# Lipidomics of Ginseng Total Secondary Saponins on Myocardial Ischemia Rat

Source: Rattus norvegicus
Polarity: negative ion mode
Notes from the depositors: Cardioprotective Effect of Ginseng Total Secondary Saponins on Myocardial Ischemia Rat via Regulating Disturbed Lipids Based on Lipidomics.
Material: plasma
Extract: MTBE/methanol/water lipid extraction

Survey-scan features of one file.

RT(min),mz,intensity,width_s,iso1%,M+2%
11.75,856.512,1.7e4,5,-,-
11.75,531.351,1.5e4,4,40,-
11.75,752.454,1.5e4,5,35,-
11.75,743.466,1.3e4,4,53,12
11.75,723.419,1.2e4,5,38,39
11.75,618.478,7.9e3,4,-,-
11.75,901.545,7.5e3,5,71,-
11.75,750.438,7.4e3,5,75,-
11.77,607.422,6.7e5,4,36,6
11.77,806.498,5.9e4,5,40,9
11.77,857.519,3.7e4,4,50,-
11.77,675.409,3.4e4,4,27,-
11.77,714.509,3.1e4,4,37,-
11.77,643.399,2.9e4,4,-,-
11.77,670.418,2.8e4,4,40,-
11.77,819.566,2.1e4,4,54,-
11.77,665.381,1.3e4,4,-,-
11.77,966.663,1.2e4,10,46,-
11.77,629.404,9.6e3,4,-,-
11.77,633.438,8.8e3,5,-,-
11.77,822.531,7.4e3,5,-,-
11.79,745.551,1.6e5,6,41,8
11.79,735.522,3.3e4,5,53,38
11.79,813.538,1.7e4,5,42,-
11.79,764.524,1.5e4,6,45,-
11.79,843.504,1.0e4,4,-,-
11.80,713.474,2.1e5,12,34,28
11.80,740.493,1.9e5,12,32,8
11.80,826.559,1.9e5,10,40,28
11.80,853.578,1.2e5,11,44,12
11.80,762.541,1.2e4,5,37,-
11.80,627.409,1.2e4,21,-,-
11.82,600.391,1.4e4,27,35,33
11.86,898.561,8.0e4,5,54,16
11.86,848.546,3.9e4,8,53,13
11.86,883.525,8.1e3,4,-,-
11.90,856.515,1.0e4,4,-,-
11.91,798.530,3.3e4,5,49,-
11.91,771.567,1.0e4,5,-,-
11.93,765.578,7.8e3,4,-,-
